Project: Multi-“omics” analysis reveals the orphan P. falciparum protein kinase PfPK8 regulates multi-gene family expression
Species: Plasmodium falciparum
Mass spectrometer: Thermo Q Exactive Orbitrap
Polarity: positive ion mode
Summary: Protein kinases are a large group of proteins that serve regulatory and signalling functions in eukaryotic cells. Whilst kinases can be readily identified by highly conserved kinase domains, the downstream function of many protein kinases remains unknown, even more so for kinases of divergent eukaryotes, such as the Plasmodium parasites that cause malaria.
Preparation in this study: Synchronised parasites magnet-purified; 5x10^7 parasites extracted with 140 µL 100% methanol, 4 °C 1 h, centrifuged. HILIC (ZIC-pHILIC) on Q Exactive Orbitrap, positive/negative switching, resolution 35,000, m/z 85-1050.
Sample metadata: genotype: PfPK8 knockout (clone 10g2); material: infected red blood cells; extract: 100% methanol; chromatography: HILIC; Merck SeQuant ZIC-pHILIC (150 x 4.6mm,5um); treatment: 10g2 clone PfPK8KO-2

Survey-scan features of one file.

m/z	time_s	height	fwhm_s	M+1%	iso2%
842.589	218	2.0e6	15	-	-
773.531	218	2.0e6	14	-	-
771.516	218	1.4e6	13	52	-
766.558	219	3.6e7	14	43	11
792.573	219	3.2e7	15	46	-
790.558	219	2.8e7	16	44	-
764.543	219	2.0e7	14	40	-
577.517	219	1.1e7	16	-	-
814.557	219	9.2e6	15	49	-
603.532	219	7.0e6	18	44	-
601.517	219	4.7e6	16	44	-
816.572	219	4.7e6	14	48	27
575.501	219	4.6e6	15	38	-
749.532	219	4.0e6	16	54	16
775.547	219	3.4e6	14	-	-
776.547	219	2.9e6	15	53	-
599.501	219	2.5e6	15	50	-
780.574	219	2.4e6	16	-	-
840.573	219	2.4e6	17	57	-
85.173	219	2.1e6	14	-	-
747.516	219	2.1e6	12	50	-
752.543	219	2.0e6	14	42	15
88.064	219	1.8e6	15	-	-
87.840	219	1.6e6	15	-	-
778.559	219	2.7e6	15	48	-
788.543	220	2.0e7	17	45	-
762.527	220	1.1e7	17	49	-
738.527	220	2.4e6	14	44	-
573.486	220	2.0e6	14	44	-
578.521	221	4.3e6	16	-	-
812.542	224	1.0e7	16	51	-
786.527	224	8.8e6	16	50	-
836.542	224	4.0e6	15	50	-
838.557	224	3.9e6	16	46	-
605.547	224	3.3e6	21	41	11
1030.803	224	1.8e6	11	-	-
810.526	225	4.0e6	14	57	-
784.511	225	2.6e6	12	40	-
760.512	225	1.5e6	12	58	-
854.575	226	1.9e6	15	-	-
760.202	227	1.4e7	13	70	52
834.221	227	1.0e7	13	75	66
908.241	227	6.8e6	15	80	73
880.589	227	2.7e6	15	50	-
700.241	227	2.3e6	13	-	-
774.258	227	1.9e6	14	78	71
878.574	227	1.8e6	15	52	-
1004.786	227	1.6e6	11	67	24
686.183	228	1.8e7	13	62	46
626.220	228	2.9e6	12	59	-
701.239	228	1.7e6	12	-	-
882.605	229	3.3e6	18	52	16
984.258	229	3.2e6	16	54	-
598.540	229	1.7e6	13	44	26
684.203	230	1.3e7	15	-	-
982.262	230	4.0e6	19	-	-
552.197	230	2.8e6	14	55	36
612.556	231	2.6e7	14	40	10
638.571	231	2.3e7	13	42	-
636.555	231	1.9e7	13	42	-
612.161	231	1.7e7	14	53	42
634.540	231	1.5e7	13	46	-
610.184	231	1.4e7	14	57	-
536.165	231	1.3e7	15	47	-
610.540	231	1.3e7	13	38	-
640.586	231	1.1e7	13	41	11
685.203	231	9.3e6	14	-	-
660.555	231	8.2e6	13	45	-
632.524	231	4.5e6	12	48	-
662.570	231	4.4e6	13	38	28
658.540	231	4.0e6	11	46	-
584.524	231	3.2e6	14	38	-
686.571	231	3.0e6	14	47	-
339.288	231	2.7e6	14	26	-
586.540	231	2.6e6	13	39	-
626.572	231	2.4e6	14	41	-
698.497	231	2.3e6	13	54	10
313.273	231	2.2e6	15	25	-
624.556	231	2.0e6	11	32	-
688.585	231	2.0e6	11	43	15
684.555	231	1.8e6	11	40	-
680.473	231	1.6e6	14	-	-
663.453	231	1.5e6	15	59	-
608.524	232	4.8e6	13	39	-
832.240	232	3.3e6	18	-	-
833.240	233	3.2e6	15	-	-
670.467	233	2.9e6	13	41	-
538.143	234	8.5e6	15	-	-
758.222	234	6.7e6	17	70	-
539.142	234	5.0e6	13	-	-
540.141	234	3.4e6	12	48	16
983.261	234	3.4e6	17	-	-
906.259	234	2.7e6	14	78	-
1056.283	234	2.6e6	18	90	70
981.277	234	1.9e6	16	-	-
447.098	234	1.6e6	5	-	-
478.177	234	1.5e6	12	48	-
521.117	234	1.4e6	11	-	-
464.126	235	3.2e6	15	47	25
832.584	235	1.8e6	15	57	-
834.600	236	5.6e6	17	-	-
1130.300	236	1.5e6	17	102	-
760.436	236	1.5e6	5	-	-
87.400	237	2.6e6	6	-	-
980.277	237	1.7e6	17	-	-
792.559	238	2.1e6	5	-	-
89.842	238	1.6e6	21	-	-
87.624	239	2.3e6	8	-	-
87.176	239	2.1e6	8	-	-
741.525	239	1.6e6	30	-	-
806.568	240	7.9e6	18	52	-
794.567	240	3.5e6	15	-	-
760.730	240	2.6e6	8	45	-
767.541	240	2.1e6	19	-	-
87.735	240	1.5e6	5	-	-
784.584	240	4.3e7	30	48	-
808.584	240	2.5e7	22	49	-
836.615	240	6.3e6	24	44	24
835.603	240	3.1e6	18	-	-
796.583	240	2.1e6	21	53	-
782.568	241	3.3e7	25	50	-
780.553	241	1.2e7	22	52	-
743.538	241	2.7e6	28	-	-
771.571	241	2.0e6	30	-	-
810.598	242	1.5e7	29	39	-
744.549	242	9.0e6	37	-	-
768.550	242	3.8e6	41	-	-
754.536	242	3.6e6	19	-	-
740.520	242	3.4e6	30	-	-
760.442	242	1.5e6	4	-	-
795.574	242	1.5e6	17	-	-
297.082	242	1.4e6	10	-	-
738.506	243	1.7e6	24	-	-
822.600	244	1.5e6	15	30	-
758.569	245	9.3e7	29	47	-
786.599	245	6.2e7	115	48	-
732.553	245	5.0e7	37	48	-
756.553	245	3.5e7	25	46	-
746.568	245	2.7e7	113	49	-
730.535	245	9.3e6	26	-	-
706.537	245	9.3e6	68	-	-
772.583	245	7.4e6	78	55	-
742.535	245	7.0e6	33	-	-
812.613	245	5.5e6	41	38	-
770.567	245	4.8e6	27	-	-
745.553	245	4.7e6	37	-	-
728.521	245	4.0e6	18	50	-
87.400	245	4.0e6	20	-	-
769.555	245	2.5e6	21	-	-
87.176	245	2.5e6	21	-	-
87.511	245	2.0e6	27	-	-
690.506	245	1.8e6	18	-	-
755.541	245	1.7e6	14	-	-
87.287	245	1.4e6	8	-	-
87.624	246	4.4e6	16	-	-
714.506	246	4.4e6	29	48	-
704.521	246	4.0e6	27	-	-
86.952	246	2.2e6	21	-	-
87.735	246	2.1e6	37	-	-
716.520	247	4.7e6	89	49	-
760.437	247	2.3e6	12	-	-
705.525	249	2.2e6	17	-	-
774.600	250	1.7e7	132	50	-
720.551	250	7.5e6	93	-	-
707.541	250	4.1e6	35	-	-
748.582	250	7.5e6	136	42	7
692.520	250	1.4e6	22	-	-
760.584	252	2.7e8	124	45	17
734.568	252	5.6e7	110	39	-
789.619	252	3.5e7	153	-	-
718.537	252	1.2e7	192	44	-
415.211	252	8.9e6	49	34	-
731.539	252	4.3e6	21	-	-
223.064	252	2.7e6	31	-	-
190.144	252	1.8e6	115	-	-
433.241	253	6.5e6	32	22	-
651.412	253	2.8e6	5	-	-
658.817	253	1.4e6	7	-	-
678.507	253	1.4e6	19	-	-
661.308	254	2.0e6	3	-	-
760.402	254	1.5e6	7	-	-
680.518	255	3.1e6	27	-	-
721.556	255	3.0e6	73	-	-
632.001	255	2.6e6	5	-	-
432.238	256	2.3e7	49	-	-
676.091	256	3.0e6	5	-	-
654.213	256	2.9e6	10	-	-
646.521	256	2.2e6	19	-	-
690.435	256	2.1e6	13	-	-
646.630	256	1.8e6	3	-	-
736.576	257	5.5e6	120	22	-
658.514	257	2.7e6	7	-	-
685.030	257	1.8e6	6	-	-
627.598	257	1.7e6	22	-	-
646.408	257	1.6e6	9	-	-
760.728	258	3.0e6	14	48	-
640.313	258	1.5e6	5	-	-
645.106	258	1.4e6	7	-	-
660.972	259	2.6e6	8	-	-
685.654	259	2.6e6	13	-	-
705.222	259	2.3e6	6	-	-
640.703	259	2.2e6	11	-	-
676.427	259	2.1e6	7	-	-
700.552	259	2.0e6	10	48	-
666.309	259	1.9e6	12	-	-
651.188	259	1.9e6	7	112	-
690.657	259	1.6e6	24	-	-
636.848	259	1.4e6	10	-	-
680.762	260	2.8e6	11	-	-
649.508	260	1.9e6	5	103	-
670.754	260	1.8e6	4	149	-
698.138	260	1.6e6	6	-	-
641.740	260	1.5e6	17	-	-
632.401	261	2.9e6	8	-	-
632.302	261	2.9e6	19	-	-
666.087	261	2.6e6	22	-	-
662.918	261	2.5e6	5	-	-
641.514	261	2.1e6	4	73	-
653.913	261	2.0e6	9	83	-
675.760	261	2.0e6	8	-	-
623.395	261	1.9e6	11	-	-
661.083	261	1.8e6	20	-	-
705.444	261	1.7e6	12	-	-
217.143	261	1.6e6	7	-	-
656.526	261	1.6e6	5	-	-
631.899	261	1.5e6	9	-	-
703.574	262	7.9e6	64	-	-
649.809	262	3.3e6	13	-	-
651.411	262	2.7e6	10	-	-
618.791	262	2.6e6	4	-	-
666.198	262	2.5e6	5	-	-
654.013	262	2.4e6	6	-	-
665.975	262	2.3e6	14	-	-
627.797	262	1.8e6	10	-	-
609.987	262	1.5e6	7	-	-
636.505	262	2.9e6	10	-	-
645.207	262	2.6e6	12	-	-
632.101	262	2.6e6	10	-	-
645.109	262	2.1e6	20	-	-
671.202	262	2.0e6	10	-	-
658.818	262	2.0e6	12	-	-
680.986	262	1.9e6	7	-	-
646.742	262	1.9e6	17	-	-
651.635	262	1.9e6	8	-	-
641.207	262	1.6e6	5	-	-
680.875	262	1.6e6	7	-	-
626.840	262	1.6e6	4	-	-
620.393	262	1.5e6	6	-	-
636.903	262	1.4e6	4	-	-
641.006	263	3.3e6	15	-	-
670.980	263	2.7e6	8	-	-
676.226	263	2.3e6	12	-	-
648.319	263	2.2e6	5	-	-
623.496	263	2.1e6	4	-	-
618.690	263	1.6e6	11	-	-
652.503	263	1.4e6	11	-	-
661.306	264	3.1e6	9	-	-
685.432	264	2.5e6	16	-	-
700.219	264	2.1e6	5	-	-
636.308	264	1.9e6	12	-	-
667.121	264	1.9e6	10	-	-
693.838	264	1.8e6	10	-	-
641.630	264	1.6e6	17	-	-
690.880	264	1.5e6	6	-	-
631.733	264	1.5e6	12	-	-
627.064	264	1.4e6	15	-	-
667.422	265	3.3e6	9	-	-
667.320	265	2.9e6	19	-	-
640.906	265	2.6e6	10	62	-
671.624	265	2.2e6	11	-	-
623.295	265	2.1e6	16	-	-
627.898	265	2.0e6	11	-	-
667.220	265	1.9e6	23	-	-
623.193	265	1.9e6	11	-	-
656.191	265	1.9e6	22	-	-
689.434	265	1.8e6	9	-	-
640.405	265	1.7e6	6	-	-
700.440	265	1.7e6	16	-	-
760.702	265	1.6e6	14	-	-
704.577	266	3.5e6	49	40	-
680.647	266	2.7e6	7	-	-
632.201	266	2.6e6	14	-	-
658.917	266	2.1e6	12	-	-
700.331	266	2.1e6	13	75	-
705.111	266	2.1e6	7	-	-
676.129	266	2.1e6	14	-	-
656.305	266	1.8e6	26	-	-
690.770	266	1.8e6	11	-	-
735.964	266	1.5e6	8	-	-
649.909	267	3.3e6	12	-	-
645.408	267	3.0e6	12	-	-
649.711	267	3.0e6	12	-	-
663.119	267	2.8e6	5	-	-
627.697	267	2.7e6	7	-	-
661.196	267	2.5e6	18	-	-
645.508	267	2.3e6	10	-	-
658.717	267	2.2e6	8	-	-
675.871	267	2.1e6	13	-	-
685.542	267	2.0e6	17	89	-
676.029	267	1.7e6	13	-	-
714.894	267	1.7e6	19	-	-
689.234	267	1.6e6	10	-	-
652.413	267	1.6e6	7	-	-
695.326	267	1.6e6	5	-	-
710.001	267	1.5e6	9	-	-
636.512	268	2.6e6	8	-	-
645.308	268	2.5e6	19	-	-
663.019	268	2.5e6	24	-	-
636.604	268	2.5e6	11	-	-
641.105	268	2.2e6	19	-	-
676.325	268	1.9e6	21	-	-
662.716	268	1.9e6	10	-	-
618.791	268	1.7e6	7	-	-
684.832	268	1.6e6	15	-	-
671.723	269	3.1e6	12	-	-
649.610	269	2.9e6	5	-	-
658.616	269	2.4e6	11	-	-
667.521	269	2.0e6	12	-	-
618.892	269	1.6e6	10	-	-
641.206	269	1.6e6	8	-	-
695.550	270	2.6e6	6	-	-
661.418	270	2.5e6	5	-	-
651.300	270	2.1e6	12	-	-
685.766	270	1.9e6	17	-	-
644.407	270	1.4e6	8	-	-
654.113	271	2.8e6	11	-	-
656.415	271	2.6e6	5	-	-
662.919	271	2.2e6	5	-	-
665.865	271	2.1e6	18	-	-
650.012	271	1.9e6	5	-	-
636.402	272	3.3e6	8	-	-
654.313	272	2.9e6	8	-	-
675.543	272	2.0e6	18	-	-
689.334	272	1.9e6	6	-	-
618.992	272	1.7e6	20	-	-
623.094	272	1.4e6	13	80	-
680.428	273	3.3e6	8	-	-
670.867	273	2.2e6	10	82	-
228.196	274	1.5e6	17	-	-
640.805	275	2.3e6	27	-	-
671.313	275	1.9e6	6	-	-
87.624	276	3.3e6	10	-	-
636.502	276	2.7e6	6	-	-
684.931	276	2.0e6	9	-	-
700.220	276	1.7e6	5	-	-
676.223	276	1.4e6	5	-	-
658.415	277	3.1e6	4	-	-
652.504	277	1.5e6	6	-	-
522.355	278	3.5e6	15	34	-
641.006	278	2.0e6	5	-	-
680.875	279	1.5e6	4	-	-
387.249	280	3.2e6	11	11	-
189.112	280	1.5e6	9	-	-
87.735	280	1.5e6	4	-	-
651.522	281	2.0e6	7	-	-
636.302	281	1.7e6	9	-	-
632.200	281	1.6e6	6	-	-
524.371	282	3.6e6	17	-	-
662.919	282	1.6e6	6	-	-
651.411	282	1.6e6	8	-	-
480.344	283	1.9e6	14	41	-
520.339	283	1.4e6	11	-	-
401.264	284	1.6e6	14	-	-
496.340	286	6.4e6	11	26	-
466.329	286	2.0e6	10	-	-
649.910	286	1.6e6	14	-	-
482.360	286	1.5e6	9	-	-
641.006	286	1.4e6	4	-	-
526.373	287	1.6e6	9	55	-
679.511	287	3.8e7	6	42	10
599.400	287	3.6e6	5	36	-
413.288	287	3.2e6	6	44	-
412.797	287	1.8e6	5	-	-
373.233	288	4.6e7	6	19	4
476.250	288	1.1e7	6	32	-
530.282	288	1.0e7	6	26	5
372.249	288	7.6e6	6	-	-
453.845	288	4.8e6	6	-	-
696.538	288	4.1e6	6	47	-
636.335	288	3.7e6	6	34	-
485.333	288	2.2e6	5	-	-
358.233	288	1.6e6	5	-	-
244.154	288	1.5e6	6	-	-
340.259	289	9.4e7	6	40	-
453.343	289	5.4e7	6	25	4
470.370	289	1.0e7	6	27	-
371.265	289	4.1e6	9	13	-
243.170	289	2.4e6	7	-	-
299.220	289	2.3e6	5	-	-
300.203	289	2.1e6	6	42	-
276.728	289	1.7e6	7	-	-
299.712	289	1.6e6	4	-	-
215.175	289	1.6e6	6	-	-
227.175	290	6.6e6	15	14	-
87.400	290	2.7e6	33	-	-
549.748	290	1.4e6	6	-	-
776.611	291	2.9e6	148	30	-
338.341	295	3.7e7	61	-	-
259.165	295	4.8e6	17	-	-
87.624	295	4.0e6	14	-	-
